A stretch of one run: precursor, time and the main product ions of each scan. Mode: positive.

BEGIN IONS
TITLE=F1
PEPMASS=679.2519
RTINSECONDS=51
150.0643 3
243.1053 4
257.0602 2
272.0970 2
309.0813 2
328.0932 2
333.1933 4
337.1036 59
337.1878 2
338.1049 9
339.1092 3
341.2164 2
347.6650 3
350.0970 2
365.1357 100
366.1403 36
367.1469 6
374.0363 3
407.3956 4
454.4778 2
501.1596 3
676.2876 2
END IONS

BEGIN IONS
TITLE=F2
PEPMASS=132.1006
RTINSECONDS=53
86.0946 42
87.0958 7
97.0588 7
100.0802 10
100.9412 13
103.0552 9
110.0014 5
111.0190 11
113.0573 18
113.9670 12
115.0705 9
132.0991 100
END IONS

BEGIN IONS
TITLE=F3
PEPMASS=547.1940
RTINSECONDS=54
141.0102 3
163.0727 3
183.0807 4
188.0723 10
189.0786 3
193.8064 3
205.0923 6
233.0794 12
234.0198 3
263.0030 4
275.2144 3
287.0457 3
335.2319 3
337.1049 100
337.1545 4
338.1078 29
339.1153 3
366.1420 4
389.0661 3
425.4249 3
526.9933 4
545.1538 3
END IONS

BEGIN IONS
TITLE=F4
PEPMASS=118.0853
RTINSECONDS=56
85.9936 6
99.0251 27
108.0152 27
111.9699 12
118.0840 100
END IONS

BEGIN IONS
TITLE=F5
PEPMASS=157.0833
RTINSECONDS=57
93.0661 16
95.0462 18
95.0889 9
97.0294 14
97.0646 15
113.0578 10
113.9622 13
124.0080 17
124.0479 12
139.0763 14
140.0416 15
140.0769 16
141.0933 16
155.1027 16
157.0851 100
END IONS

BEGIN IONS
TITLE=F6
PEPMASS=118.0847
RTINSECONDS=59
86.0766 12
100.0743 24
102.0507 11
105.0138 16
118.0845 100
END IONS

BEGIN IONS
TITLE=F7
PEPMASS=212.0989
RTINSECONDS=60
89.0584 5
105.0328 48
109.0361 4
112.0372 5
122.0458 4
125.0818 5
134.8196 5
135.0829 4
137.0236 5
149.0595 100
149.0992 5
149.1283 5
150.0631 11
151.0693 4
153.0583 4
168.0731 9
175.1480 4
175.8458 4
177.0560 4
195.1223 11
196.0712 6
201.0711 5
END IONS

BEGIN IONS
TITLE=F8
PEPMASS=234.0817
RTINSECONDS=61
81.0670 36
89.0565 32
136.0874 30
137.0562 32
153.0991 36
159.9779 32
163.0778 26
167.9829 31
168.0783 29
170.0089 30
174.9849 34
180.0007 29
188.0087 35
189.1333 27
199.0981 49
199.2403 32
200.0942 31
202.9868 35
207.0483 29
217.0647 27
217.1365 31
234.0812 100
END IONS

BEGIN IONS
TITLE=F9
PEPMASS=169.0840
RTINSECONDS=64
83.0061 29
91.0523 25
95.0463 27
97.0255 23
97.0607 26
105.0280 38
109.0444 26
109.0696 28
111.0400 35
113.9601 24
123.0779 23
125.0529 29
137.0282 28
141.0952 30
151.0082 18
151.0766 39
151.0937 24
152.0530 28
165.0536 31
169.0825 100
END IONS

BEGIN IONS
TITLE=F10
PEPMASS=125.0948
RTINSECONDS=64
83.0441 30
88.9290 28
106.0696 19
107.0827 35
108.0421 14
108.9116 24
109.0652 27
125.0966 100
END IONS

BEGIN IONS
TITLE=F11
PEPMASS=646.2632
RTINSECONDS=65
95.8970 10
149.0595 100
149.0846 10
150.0618 23
211.1155 8
223.0789 9
250.0808 10
253.9939 11
307.0822 8
315.1210 61
316.1280 12
330.2355 9
331.0126 9
331.8051 11
332.1469 26
333.1534 12
333.1934 16
337.1037 49
365.1327 19
375.3678 11
379.1089 9
471.1120 9
END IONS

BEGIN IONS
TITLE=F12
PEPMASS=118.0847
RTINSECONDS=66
88.0221 13
99.0784 7
102.0626 13
102.9684 7
103.0491 9
113.9600 9
118.0846 100
END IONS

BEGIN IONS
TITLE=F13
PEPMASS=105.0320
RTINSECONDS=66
87.0419 14
103.0531 20
105.0325 100
END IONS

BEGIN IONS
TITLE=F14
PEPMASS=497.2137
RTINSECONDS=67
95.0463 7
133.0483 7
154.0623 6
167.0695 11
180.1208 6
185.0819 11
190.8623 7
199.0889 6
205.0909 7
241.0508 6
246.0976 7
255.2882 7
272.1102 7
303.1205 6
317.1319 8
337.1031 100
337.1479 11
338.1090 33
339.1523 6
353.2507 6
355.3011 9
365.1407 10
END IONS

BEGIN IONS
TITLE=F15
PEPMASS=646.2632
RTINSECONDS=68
149.0585 100
150.0635 12
199.0244 11
236.2419 12
243.0579 16
247.0190 12
305.1485 10
306.1389 10
313.0712 12
315.1211 69
316.1268 18
332.1501 45
337.1017 74
337.1660 12
338.1135 12
365.1273 21
404.1323 12
413.1412 11
417.0900 15
461.0615 10
492.0892 10
608.1445 11
END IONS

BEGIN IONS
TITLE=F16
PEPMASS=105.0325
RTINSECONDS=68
95.0464 12
103.0553 12
105.0323 100
END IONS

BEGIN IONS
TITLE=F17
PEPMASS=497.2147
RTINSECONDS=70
142.9453 10
144.0813 8
182.0789 7
185.0810 11
197.1610 8
209.0813 8
223.0996 10
227.0960 10
243.2066 8
245.1480 7
261.1192 9
297.0805 8
307.6676 10
311.1107 8
313.0254 9
337.1054 100
337.1666 9
338.1079 30
338.1573 8
339.1105 15
401.1526 7
438.0428 10
END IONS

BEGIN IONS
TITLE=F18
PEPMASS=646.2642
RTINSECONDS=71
105.0362 10
144.1338 9
149.0595 100
150.0615 32
183.0996 11
221.0645 10
297.1422 10
304.0417 12
315.1226 69
315.1665 9
316.1248 30
331.1826 10
332.1456 23
333.2151 11
337.1059 74
343.1505 10
364.9008 10
415.1152 10
445.2287 10
465.1081 9
471.1394 9
479.0972 12
END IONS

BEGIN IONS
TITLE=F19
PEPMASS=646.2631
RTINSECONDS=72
105.0319 10
149.0591 100
150.0566 9
249.0601 9
267.1682 10
275.9964 11
289.1645 11
302.1866 11
315.1235 36
316.1293 12
331.1498 11
332.1492 14
333.1496 9
337.1052 54
337.1490 9
338.1214 12
365.1287 14
376.1266 8
407.0184 8
417.1506 11
446.2516 11
513.1333 9
END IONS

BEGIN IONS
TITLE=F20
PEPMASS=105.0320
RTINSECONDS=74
87.0401 17
90.9271 2
105.0322 100
END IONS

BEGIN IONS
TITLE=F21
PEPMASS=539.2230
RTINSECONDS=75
132.1074 12
211.1124 11
225.1086 21
227.0958 13
229.1193 10
247.1125 11
255.0625 10
257.1300 11
283.1521 12
298.1365 12
315.1243 12
337.1051 100
337.1456 11
338.1132 19
339.1100 12
366.1338 10
366.1776 14
397.0859 10
415.1190 10
443.2291 10
443.3253 11
533.2174 10
END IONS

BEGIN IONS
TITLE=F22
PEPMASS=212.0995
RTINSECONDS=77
76.0271 5
105.0329 24
106.0365 4
109.0984 4
115.0599 5
122.0348 5
125.0606 6
129.0772 5
142.9810 4
143.0679 4
149.0590 100
150.0625 15
151.0392 12
155.0632 5
163.0284 5
167.0662 5
177.0948 4
183.1614 4
185.0387 5
195.0815 4
195.1180 7
196.0990 4
END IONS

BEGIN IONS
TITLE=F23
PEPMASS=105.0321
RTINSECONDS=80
97.8182 17
105.0330 100
END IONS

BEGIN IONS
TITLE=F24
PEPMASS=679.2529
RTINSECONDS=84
118.0040 2
164.0813 3
190.1545 2
257.9728 3
304.0177 2
334.1384 3
335.1631 3
337.1052 55
337.8834 4
338.1094 18
339.1141 3
345.1643 2
364.2180 3
365.0899 4
365.1371 100
365.1831 4
366.1400 19
367.1358 4
380.7947 3
395.0491 4
579.3608 2
642.3436 3
END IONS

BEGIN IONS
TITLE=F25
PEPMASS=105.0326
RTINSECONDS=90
86.9864 29
90.6904 23
105.0342 100
END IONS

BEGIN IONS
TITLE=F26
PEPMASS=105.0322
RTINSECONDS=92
105.0322 100
105.0677 32
END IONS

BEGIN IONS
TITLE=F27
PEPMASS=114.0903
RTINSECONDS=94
96.0762 12
97.0588 8
114.0902 100
END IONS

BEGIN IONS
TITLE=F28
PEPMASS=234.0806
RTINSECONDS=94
74.9838 15
105.0321 24
115.0726 18
123.0757 14
126.0619 2
153.0892 16
154.0993 8
169.1262 19
173.1203 22
179.0035 24
181.0851 19
188.0686 17
190.1324 17
191.1012 18
198.0216 14
199.0986 23
199.1646 13
214.1182 16
216.1212 16
217.1218 25
218.1071 16
234.0786 100
END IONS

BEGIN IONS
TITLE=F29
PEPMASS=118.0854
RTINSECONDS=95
99.0429 14
111.1427 17
116.1156 18
118.0851 100
END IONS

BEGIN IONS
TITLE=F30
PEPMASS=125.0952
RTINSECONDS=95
83.0568 31
83.0858 30
89.9385 37
97.0632 43
97.0980 32
107.0834 49
108.0482 27
125.0932 100
END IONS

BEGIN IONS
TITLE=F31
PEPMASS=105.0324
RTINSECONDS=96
87.0791 23
99.3716 3
105.0322 100
END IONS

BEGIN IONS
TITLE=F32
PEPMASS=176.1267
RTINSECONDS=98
97.0633 25
99.0786 51
101.0570 16
105.0667 24
106.9878 23
113.0684 19
117.0590 20
118.0881 35
128.0628 26
139.9640 21
141.0892 100
143.1093 22
146.0516 27
157.0813 17
158.0006 15
158.0977 23
159.0739 25
159.1036 46
160.0784 17
160.1035 24
161.1036 19
176.1264 25
END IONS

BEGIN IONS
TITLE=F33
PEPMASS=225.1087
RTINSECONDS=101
95.0502 18
99.0429 18
105.0309 40
107.0813 18
129.0501 19
133.0643 20
140.0394 17
149.0652 24
155.0484 18
164.0693 19
179.0233 19
180.0967 22
181.1440 23
183.0889 17
189.0896 19
189.1470 17
207.1227 16
209.1561 17
215.0210 17
215.0589 18
217.0838 20
225.1075 100
END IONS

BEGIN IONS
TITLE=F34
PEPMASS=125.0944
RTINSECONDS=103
81.0294 41
95.0813 38
96.0841 40
97.0608 43
104.0769 5
106.9950 30
107.0835 42
125.0947 100
END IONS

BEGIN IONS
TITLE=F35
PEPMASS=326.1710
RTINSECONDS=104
89.0584 22
89.1241 20
98.9836 20
105.0301 35
109.0652 19
124.0842 22
128.0742 21
135.9159 19
149.0949 20
154.0673 19
155.1103 21
179.1058 19
194.0889 18
209.0957 17
236.0862 18
236.1839 18
242.1415 20
277.0477 20
280.1999 17
283.2628 20
291.1930 17
326.1703 100
END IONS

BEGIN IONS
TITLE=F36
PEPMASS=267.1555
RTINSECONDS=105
121.0792 36
121.1033 38
127.0794 32
131.0449 45
136.0642 34
185.1170 35
189.0867 34
189.1250 41
191.0792 30
205.1220 46
207.1369 34
210.1238 53
219.0239 33
231.1223 43
243.0608 46
245.0444 38
249.1500 31
249.1918 33
250.9962 32
251.1844 42
252.1439 30
267.1522 100
END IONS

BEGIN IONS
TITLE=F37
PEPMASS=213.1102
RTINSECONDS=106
111.0839 29
127.0727 32
139.0062 38
149.0569 84
150.0604 57
151.0714 32
163.0371 29
167.0652 49
167.1015 30
169.0850 29
170.0970 38
172.0626 33
194.1220 45
195.0676 47
195.1012 100
195.1259 30
195.1509 39
196.0600 32
197.0828 35
197.1185 36
205.1761 34
213.1084 48
END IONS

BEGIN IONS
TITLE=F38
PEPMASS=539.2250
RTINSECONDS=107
149.0596 19
195.1066 8
197.0104 8
205.1336 8
223.1205 9
225.1089 20
226.0398 9
226.1295 8
228.1187 8
255.1230 8
311.0766 10
311.1432 11
327.1291 7
337.1039 100
337.1786 9
338.1087 48
339.1047 8
339.1670 9
346.7947 11
353.1349 8
365.1419 13
366.1418 9
END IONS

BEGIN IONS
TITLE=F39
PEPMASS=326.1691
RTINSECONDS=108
99.0409 12
128.1484 13
148.0500 10
156.0806 11
157.0788 18
159.0390 10
170.1438 11
175.1191 13
179.0472 11
181.0611 11
185.0766 12
188.0387 11
200.0971 11
208.1597 12
209.0238 10
216.0307 11
248.1920 13
257.0826 17
267.1587 18
279.2291 11
282.1832 21
326.1692 100
END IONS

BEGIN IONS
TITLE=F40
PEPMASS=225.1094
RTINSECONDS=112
83.0478 12
95.0483 13
101.0591 11
109.1047 12
110.0703 13
112.0878 14
127.1096 21
133.0873 14
142.9692 14
147.0770 11
149.0920 12
159.1043 14
160.0711 15
165.1201 12
181.0317 12
189.0924 14
191.0667 12
194.0530 12
195.0567 14
203.0521 21
209.1573 21
225.1096 100
END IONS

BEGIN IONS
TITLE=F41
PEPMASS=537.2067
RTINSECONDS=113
150.0693 5
184.0747 7
189.0514 5
223.0912 5
225.1099 17
257.0891 7
263.1451 6
276.0759 6
281.1158 5
282.1332 9
283.1224 6
295.0285 6
299.1331 5
334.1376 5
337.1041 100
338.1068 19
348.1399 5
349.1011 5
351.8028 5
365.1392 7
365.1973 5
473.7089 6
END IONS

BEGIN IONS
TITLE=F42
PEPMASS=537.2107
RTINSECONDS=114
105.0688 5
163.0753 5
168.0474 5
181.0557 5
183.0943 6
188.1260 6
225.1123 17
229.1617 7
234.0777 5
234.1100 6
234.7503 5
238.1033 6
246.1357 5
273.0128 5
303.0894 5
336.7442 5
337.1050 100
338.1119 18
365.1360 9
366.1666 5
391.1079 5
516.5729 5
END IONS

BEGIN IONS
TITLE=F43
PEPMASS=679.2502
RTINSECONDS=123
97.1077 3
164.0795 6
165.0842 4
197.0941 4
236.0616 4
249.1041 4
295.0215 3
299.0504 4
317.1254 4
322.7645 4
337.1039 40
338.1089 21
338.1572 4
339.1361 6
363.1107 4
365.1368 100
365.1900 7
366.1374 26
366.1861 5
367.1444 8
414.1801 4
488.2119 4
END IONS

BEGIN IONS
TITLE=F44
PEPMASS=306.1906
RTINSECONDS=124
93.0702 50
118.0838 50
134.0751 66
138.0657 76
142.0484 82
149.0555 52
149.1296 100
151.0405 65
159.1192 52
173.1177 54
188.1313 47
190.1187 57
213.1450 50
214.1555 49
245.1511 55
254.1682 49
270.1718 92
271.1514 61
286.1741 51
287.1723 50
288.1773 53
289.1308 51
END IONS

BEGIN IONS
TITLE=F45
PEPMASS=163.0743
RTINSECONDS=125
75.0303 20
93.0280 22
105.0316 99
107.0339 16
122.1006 6
125.0995 16
127.0799 18
133.1743 19
139.0366 19
140.0369 15
145.0874 14
147.1007 14
149.0384 19
153.0670 20
160.0532 12
163.0735 100
END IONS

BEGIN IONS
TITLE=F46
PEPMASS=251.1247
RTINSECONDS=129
90.0516 10
110.0201 11
112.9945 12
125.0929 10
135.0851 9
137.0584 10
138.0493 11
160.9877 10
169.1158 9
177.0869 10
181.0479 10
187.0504 9
189.0622 11
189.0840 11
193.0821 10
196.0461 13
214.1274 10
215.1322 11
234.1566 11
234.1779 10
239.0703 10
251.1273 100
END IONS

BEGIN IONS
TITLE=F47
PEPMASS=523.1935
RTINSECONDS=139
115.0448 7
156.1318 6
162.0740 7
165.0943 7
167.0720 7
177.0524 8
185.0805 8
187.1400 7
195.1006 35
209.0773 14
211.0779 12
232.9626 6
251.1245 10
269.1349 10
271.1086 8
275.1046 8
337.1059 100
337.1799 9
338.1034 30
339.1862 7
341.1915 7
504.2112 7
END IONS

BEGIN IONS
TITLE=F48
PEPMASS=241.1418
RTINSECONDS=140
84.0416 13
99.0407 18
101.0617 26
105.0341 33
107.0834 21
117.0858 13
125.0551 12
132.1006 15
141.0881 22
143.1022 24
144.8793 14
153.0912 17
160.0986 13
162.1247 18
165.0909 14
169.0978 12
195.1364 17
205.1192 13
207.1371 22
223.1336 18
234.1049 14
241.1417 100
END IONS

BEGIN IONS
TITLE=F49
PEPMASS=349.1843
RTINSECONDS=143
95.0832 17
96.0840 14
97.0236 10
101.0571 17
177.1399 10
185.0786 34
195.1003 19
200.1309 10
201.1225 14
209.0899 15
211.0786 23
221.1563 10
223.0730 10
239.1622 19
240.1166 11
293.1263 16
296.1851 33
314.1998 19
315.1426 15
315.1745 10
332.2082 27
349.1846 100
END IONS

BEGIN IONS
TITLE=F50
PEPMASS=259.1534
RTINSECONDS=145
91.0561 54
95.0818 67
99.0389 54
107.0813 53
111.0819 46
118.0515 41
121.1033 64
123.0798 72
127.0773 43
137.0608 46
141.0905 67
146.0443 62
159.0791 93
160.0986 45
177.0896 89
187.0722 43
187.0921 78
221.0408 41
223.1324 100
229.0864 45
241.1028 68
243.1176 69
END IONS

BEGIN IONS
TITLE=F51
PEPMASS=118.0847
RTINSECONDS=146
99.9491 29
118.0854 100
END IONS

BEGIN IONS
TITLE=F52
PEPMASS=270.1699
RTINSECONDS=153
112.0851 49
133.0951 32
135.1161 63
135.1384 34
139.0016 32
151.1109 35
177.1284 68
187.0967 47
191.1068 47
193.0835 34
195.1399 46
201.0881 31
204.1355 31
213.1392 31
226.1444 61
235.0580 32
250.0762 32
251.0847 34
252.1577 100
253.1048 40
261.1046 33
270.1715 100
END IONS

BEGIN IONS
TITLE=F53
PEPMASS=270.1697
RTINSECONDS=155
76.0410 29
99.0805 26
112.0840 44
123.1154 26
133.0528 25
142.0507 28
149.0967 25
151.0423 27
151.1059 28
159.9804 29
161.0957 25
173.1098 27
177.1261 55
182.0842 28
190.9995 27
193.1134 25
195.1352 26
208.1796 25
212.0927 25
246.0575 26
250.0734 81
270.1668 100
END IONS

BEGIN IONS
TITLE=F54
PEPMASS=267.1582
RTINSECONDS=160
111.0762 14
145.0978 8
151.0693 8
157.0830 10
159.0784 7
171.1110 6
175.0743 6
175.0968 10
179.0817 6
187.0753 18
191.1051 9
199.0769 9
203.1427 6
204.0762 10
205.0851 6
213.1105 23
231.1238 35
249.1119 100
249.1484 22
250.1125 12
251.1289 7
267.1558 60
END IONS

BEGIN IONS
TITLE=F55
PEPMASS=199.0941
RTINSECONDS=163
85.0982 21
91.0504 17
95.0559 21
95.0811 16
97.0255 18
97.0627 15
105.0321 15
106.0368 16
107.0813 17
117.0492 15
123.0771 21
140.0513 20
153.0933 16
154.1186 18
155.0812 18
163.1056 16
165.0918 15
181.1206 26
182.1136 23
183.0999 19
193.0366 16
199.0940 100
END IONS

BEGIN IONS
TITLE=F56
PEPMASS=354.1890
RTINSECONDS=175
99.0418 8
123.0844 8
139.1116 9
179.0656 9
181.1074 9
185.1196 8
187.1128 9
192.0613 8
194.1164 9
211.0892 10
227.1637 9
279.1563 19
285.2129 9
297.0871 9
297.1659 13
308.0649 10
317.1711 9
317.2043 11
319.1512 9
336.1789 14
352.1667 13
354.1890 100
END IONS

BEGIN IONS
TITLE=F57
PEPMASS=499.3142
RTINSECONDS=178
125.0974 3
133.1001 3
155.0708 3
156.0751 9
173.1289 3
181.0492 100
182.0518 15
183.0522 3
191.1397 4
199.0601 15
207.1027 3
209.1539 7
213.1021 3
267.1552 4
325.0920 8
326.0998 5
343.1035 13
344.1030 3
463.2861 3
481.3015 4
497.2897 4
499.3141 22
END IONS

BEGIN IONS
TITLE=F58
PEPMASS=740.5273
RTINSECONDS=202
233.1898 6
249.1828 7
251.2000 16
307.1907 9
308.2207 10
324.2172 6
326.2328 45
327.2324 9
338.1951 6
342.2291 15
344.2446 9
360.2360 13
362.2524 57
363.2572 16
380.2032 20
381.2256 8
382.2202 100
383.2221 11
384.2356 34
421.2388 8
423.2272 7
499.1944 6
END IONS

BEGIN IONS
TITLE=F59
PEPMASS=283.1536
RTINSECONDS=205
76.0365 30
95.0481 38
99.0418 40
119.0855 34
123.1138 24
161.0607 28
168.0549 24
187.0584 28
189.1599 59
191.1053 24
207.1718 36
220.2227 29
223.1357 33
230.1192 26
233.1597 27
236.1988 34
249.1069 32
264.1613 32
265.1450 36
267.1452 24
274.1236 29
283.1506 100
END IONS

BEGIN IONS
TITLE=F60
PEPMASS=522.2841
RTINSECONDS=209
91.0579 20
116.0727 20
183.0725 20
191.1423 23
196.1204 19
240.1607 27
247.0935 21
247.1028 19
251.1987 25
291.1893 31
294.1786 21
308.2176 33
309.1698 30
324.2193 29
383.2340 27
479.7192 19
491.2556 37
502.2562 26
504.2756 58
505.2815 30
520.2711 21
522.2852 100
END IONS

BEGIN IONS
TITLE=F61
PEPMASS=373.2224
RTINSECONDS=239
121.1002 33
125.0929 33
133.1009 34
149.0571 100
155.1033 70
191.1039 35
211.1447 34
237.1470 39
240.1534 39
262.2208 33
303.2046 38
339.1814 35
339.2311 41
340.2491 47
341.0988 34
354.2263 35
354.2622 42
355.2204 52
355.2363 48
355.2496 46
356.2152 48
373.2202 77
END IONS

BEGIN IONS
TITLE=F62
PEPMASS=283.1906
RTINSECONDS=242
93.0674 67
99.0418 39
109.1005 39
111.0814 48
111.1176 40
123.0802 39
131.0837 60
143.0863 46
161.0988 49
183.1023 64
185.1794 59
208.0479 51
208.1740 44
229.1196 53
229.1628 44
239.1319 40
247.1654 63
248.1694 65
265.1788 100
267.1625 46
267.1906 74
283.1870 99
END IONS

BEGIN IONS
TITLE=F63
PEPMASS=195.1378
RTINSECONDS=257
81.0687 100
95.0463 43
107.0833 53
119.0774 28
121.0945 13
130.9334 40
131.0927 42
133.0986 46
134.1027 31
135.0782 35
135.1319 13
137.0957 40
138.0540 40
149.1342 50
151.0326 30
153.0695 36
159.1191 33
176.0936 40
177.0234 41
179.1509 71
195.1353 95
END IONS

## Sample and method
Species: Homo sapiens
Acquired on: maXis
Preparation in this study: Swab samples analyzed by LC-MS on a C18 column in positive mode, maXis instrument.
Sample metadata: method: C18 column, positive mode, maXis; material: skin swab, ear
Study: Surferbiome London
